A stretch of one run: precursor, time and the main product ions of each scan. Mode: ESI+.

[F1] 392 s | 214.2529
214.2522	100
211.0540	1

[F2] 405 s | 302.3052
302.3050	100
81.0692	1

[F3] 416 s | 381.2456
177.1268	100
161.1318	63
139.1106	58
205.1582	56
349.1264	56
93.0693	55
121.1008	54
217.1212	51
95.0850	50
81.0696	49

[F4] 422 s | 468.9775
468.9760	100
174.0669	12
169.0126	5
175.0747	5
186.0152	2
342.0715	1
326.9501	1
300.9709	1
324.0606	1

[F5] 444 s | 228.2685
228.2679	100
228.0931	34
227.9990	13
228.1556	8
227.0841	4
228.1379	2

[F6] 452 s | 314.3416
314.3402	100
313.3289	19
314.3076	5

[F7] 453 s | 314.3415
314.3399	100
179.1425	1

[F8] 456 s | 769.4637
769.4607	100
709.4396	45
710.4439	18
691.4294	11
751.4509	4
692.4346	4
184.0731	4
673.4201	3
752.4393	2

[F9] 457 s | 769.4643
769.4618	100
709.4423	40
184.0719	12
110.0520	6
233.8909	5
287.0383	5
691.4273	5
665.8649	5
281.1839	5
211.9401	5

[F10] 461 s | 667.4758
667.4748	100
539.3375	30
184.0732	7
365.8142	6
203.1053	6
535.0651	5
345.8869	5
530.0115	5
123.9044	4
104.1073	4

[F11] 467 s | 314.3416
314.3403	100
313.3293	13
314.3067	11

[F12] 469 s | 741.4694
741.4664	100
681.4481	15
184.0731	6
663.4202	5
129.1301	4
310.2253	4
240.0408	4
434.9263	3
92.9377	3
669.9213	3

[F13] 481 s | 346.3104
346.3114	100
254.2474	15
310.3098	10
91.0538	6
255.2508	3
311.3132	3
153.1271	1

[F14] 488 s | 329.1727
329.3233	100
328.3203	63
329.1717	39
329.2266	9
329.0382	4
329.0969	2

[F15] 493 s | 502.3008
464.8402	100
148.1193	99
290.2140	93
305.2089	92
189.9250	92
184.0719	87
141.0114	85
185.8073	82
445.0470	82
221.9571	81

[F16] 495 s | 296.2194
296.2193	100
92.0256	61
221.1174	11
128.0022	9
264.1615	9
116.9210	5
281.7000	4
85.9577	4
81.9214	4
105.8781	4

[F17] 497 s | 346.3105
346.3131	100
254.2471	18
91.0537	7
211.2050	5
310.3094	3
255.2505	3
161.0723	2
155.1424	1
141.1270	1

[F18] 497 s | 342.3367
342.3363	100
250.2162	3

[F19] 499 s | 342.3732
342.3706	100
250.2160	4
91.0538	2
185.1529	1
158.1903	1

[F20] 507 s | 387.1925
331.1293	100
175.0149	15
369.2025	14
275.0672	11
231.0780	10
355.1881	7
341.2101	6
355.1518	6
309.1832	6
327.1573	5

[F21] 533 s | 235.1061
235.1055	100
151.0386	49
111.0532	20
152.0419	2

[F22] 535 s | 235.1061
235.1058	100
151.0387	47
111.0533	17

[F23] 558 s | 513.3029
313.2729	100
513.3031	39
139.0150	22
213.0517	9
433.2701	5

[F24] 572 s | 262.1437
262.1430	100
261.0692	14
262.0732	12

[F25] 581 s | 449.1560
426.1382	100
444.1490	97
421.1330	84
449.1523	22
403.1220	20
408.1252	15
383.0983	5
321.2044	5

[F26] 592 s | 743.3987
743.3958	100
663.4620	16
184.0724	15
139.0146	7
687.3344	7
195.0012	5
201.0338	4
543.2037	4
699.3951	4
543.4370	3

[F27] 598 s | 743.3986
743.3962	100
643.3040	28
434.2217	25
689.3327	20
688.3293	18
524.5831	12
468.2424	12
358.3713	12
282.7184	12
351.1195	11

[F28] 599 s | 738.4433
237.1113	100
184.0732	49
293.1737	46
104.1067	13
411.2344	13
362.0408	6
650.2114	6
327.2074	6
209.1177	6
325.8040	6

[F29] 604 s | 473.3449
473.3417	100
455.2743	1

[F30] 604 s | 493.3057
457.3265	100
493.3083	79
335.2179	11

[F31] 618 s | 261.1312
261.1302	100
243.2104	1
125.0958	1
123.1165	1
205.1579	1

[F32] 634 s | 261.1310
261.1299	100
261.0705	16
261.1830	15
261.2199	7
260.0569	1

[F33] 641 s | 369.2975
369.1131	100
369.2964	56
368.1069	6
368.4242	4

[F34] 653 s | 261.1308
261.1298	100
261.0722	23
261.1833	20
260.0554	1

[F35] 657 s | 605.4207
545.2532	100
546.2563	38
573.2480	21
574.2509	8
459.2166	5

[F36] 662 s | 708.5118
495.2649	100
551.3257	81
607.3880	34
227.1997	27
498.3788	22
472.3582	20
446.3441	14
236.1475	11
366.2885	8
114.0393	7

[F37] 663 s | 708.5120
495.2645	100
551.3270	100
607.3893	35
439.2031	10
227.2002	5
663.4517	5

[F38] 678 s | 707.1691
707.1691	100
356.2838	48
423.2000	40
400.3098	38
533.3761	24
355.2801	22
279.0600	22
399.3062	22
519.3593	21
496.3557	12

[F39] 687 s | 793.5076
793.5164	100
323.0857	65
399.3074	55
443.3334	50
367.1116	42
279.0594	40
487.3596	31
481.2755	20
337.2682	11
479.2695	10

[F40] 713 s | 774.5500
774.5468	100
104.1066	13
346.2704	11
132.1021	4
494.3056	3
652.3400	1
427.4868	1
545.1351	1
232.0141	1
681.7794	1

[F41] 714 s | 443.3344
443.3382	100
385.1770	15
80.9474	1
403.1891	1
52.9010	1

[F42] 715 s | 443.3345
443.3380	100
385.1770	13
80.9474	1
403.1847	1
144.1182	1
344.1655	1

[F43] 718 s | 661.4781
661.4731	100
355.2803	26
479.2728	21
421.2646	18
489.3513	16
405.2193	9
574.4348	9
399.3055	7
391.2160	5
170.0651	4

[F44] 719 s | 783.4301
555.2186	100
783.4258	46
556.2219	19
270.9849	11
273.1790	8
329.0264	5

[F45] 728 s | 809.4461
555.2188	100
809.4408	72
581.2344	54
270.9847	15
329.0269	9
299.1954	8
273.1790	8

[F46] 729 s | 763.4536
537.4381	100
535.4313	86
325.2339	61
536.4353	39
326.2368	29
327.2401	20
285.2399	13
307.2222	8
249.0029	7
286.2429	7

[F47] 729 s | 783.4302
555.2191	100
783.4268	47
556.2224	28
270.9851	12
273.1792	10
557.2202	6
329.0266	5

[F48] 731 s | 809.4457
555.2185	100
809.4410	88
581.2343	64
270.9850	17
299.1945	9
556.2190	6
329.0273	6
273.1779	5

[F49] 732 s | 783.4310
555.2189	100
783.4266	43
556.2221	25
270.9851	12
273.1792	10
329.0264	5

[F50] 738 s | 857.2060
857.2021	100
528.3622	5
631.4181	5
120.9497	4
134.8854	3
209.8266	3
516.1443	3
362.3267	3
608.8948	3
214.0003	3

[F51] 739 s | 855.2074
629.4144	100
371.2189	64
297.1821	54
333.2419	37
355.2220	36
855.2000	31
373.2313	18
353.2064	14
634.4230	11
249.0033	10

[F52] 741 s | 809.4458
555.2183	100
809.4412	84
581.2332	62
270.9844	16
299.1934	11
329.0260	10
273.1789	7

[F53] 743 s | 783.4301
555.2191	100
783.4268	45
556.2223	22
270.9851	11
273.1793	9
329.0261	5

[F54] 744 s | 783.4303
555.2182	100
783.4255	47
556.2216	21
270.9849	10
273.1789	9
329.0265	5

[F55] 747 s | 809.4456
555.2184	100
809.4410	81
581.2343	55
270.9846	21
329.0270	8
299.1943	8
273.1797	6
429.3188	5
288.9949	5

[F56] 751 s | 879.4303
603.2183	100
879.4251	38
321.1786	20
270.9849	16
329.0270	10
604.2251	4

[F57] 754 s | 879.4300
603.2180	100
879.4258	35
321.1786	19
270.9843	15
329.0275	12
577.2009	4

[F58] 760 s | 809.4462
555.2192	100
809.4415	84
581.2343	81
270.9853	19
299.1948	13
329.0275	13
273.1795	10
582.2344	5
288.9978	5
556.2190	5

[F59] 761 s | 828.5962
828.5925	100
400.3171	14
494.3075	6
401.3192	2
191.0694	2
316.1370	2
666.5292	2
478.4336	1
664.6614	1
181.8344	1

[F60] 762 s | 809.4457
809.4407	100
555.2184	99
581.2343	90
270.9860	19
299.1948	14
273.1783	10
329.0276	10
556.2217	6
288.9941	5
582.2349	5

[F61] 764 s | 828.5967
828.5904	100
400.3179	17
494.3052	5
71.9504	3
328.3735	3
629.5306	3
226.9407	3
572.8387	3
179.9550	3
519.5504	3

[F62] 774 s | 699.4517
699.4485	100

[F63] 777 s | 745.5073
69.0443	100
195.0988	12
489.3530	12
537.3049	6
551.4941	4
467.3677	4

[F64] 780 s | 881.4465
603.2186	100
605.2340	69
881.4421	53
270.9850	30
604.2218	24
323.1946	19
329.0263	19
606.2371	17
321.1789	15
288.9956	5

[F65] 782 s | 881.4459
603.2195	100
605.2352	73
881.4438	57
270.9854	31
604.2225	29
606.2388	20
329.0271	19
323.1949	18
321.1796	16
288.9965	5

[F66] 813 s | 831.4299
555.2179	100
831.4247	63
603.2177	51
270.9848	17
556.2213	14
321.1787	10
329.0262	9
604.2198	9
273.1785	7

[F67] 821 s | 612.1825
357.0665	100
239.0940	62
355.0685	59
91.0568	43
299.0606	42
356.0690	41
301.0580	39
167.0547	31
241.0906	23
375.0770	21

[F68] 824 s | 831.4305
555.2188	100
831.4261	72
603.2188	65
556.2222	25
270.9851	24
604.2221	17
321.1787	12
329.0272	12
273.1793	11
288.9954	4

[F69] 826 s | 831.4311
555.2187	100
831.4258	68
603.2186	63
556.2220	23
270.9850	21
604.2220	17
321.1790	12
329.0263	11
273.1794	9

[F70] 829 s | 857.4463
555.2185	100
857.4396	38
629.2342	21
270.9853	14
329.0255	10
347.1945	10
273.1795	5
581.2341	4

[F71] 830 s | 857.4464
555.2181	100
857.4414	41
629.2337	24
270.9847	13
347.1929	12
329.0267	9
556.2220	6
273.1790	5

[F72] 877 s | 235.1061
235.1048	100
151.0385	49
111.0532	16
179.1059	7
217.1224	5
207.0523	4
217.0850	4
175.0738	3
161.0951	3
207.1012	3

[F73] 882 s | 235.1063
235.1052	100
151.0385	48
111.0532	19
179.1061	6
175.0740	4
217.1207	4
175.1113	3
207.0537	3
189.0905	3
189.1264	3

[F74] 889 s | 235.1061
235.1065	100
151.0384	48
111.0531	16
179.1062	7
217.1215	5
175.0744	4
207.0530	4
175.1121	4
189.1274	3
189.0912	3

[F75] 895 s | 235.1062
235.1064	100
151.0385	47
111.0531	19
179.1057	6
207.0532	5
175.1114	5
217.1217	5
217.0855	4
161.0961	4
189.0898	4

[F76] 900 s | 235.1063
235.1049	100
151.0384	49
111.0531	17
179.1061	6
217.1207	5
217.0838	4
175.1111	3
189.1269	3
161.0952	3
175.0755	3

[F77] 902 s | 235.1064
235.1054	100
151.0384	47
111.0531	16
179.1058	7
217.1208	5
189.1266	3
217.0841	3
175.0752	3
189.0901	3
175.1108	3

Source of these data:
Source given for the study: environmental samples
Instrument: LTQ Orbitrap Elite
Sample: material: seawater or river water; latitude and longitude as deposited: 32.58 N, 117.13 W; setting: surf zone; site: Imperial Beach; extract: PPL solid-phase extraction; method: LC-MS/MS positive mode, LTQ Orbitrap Elite
Title: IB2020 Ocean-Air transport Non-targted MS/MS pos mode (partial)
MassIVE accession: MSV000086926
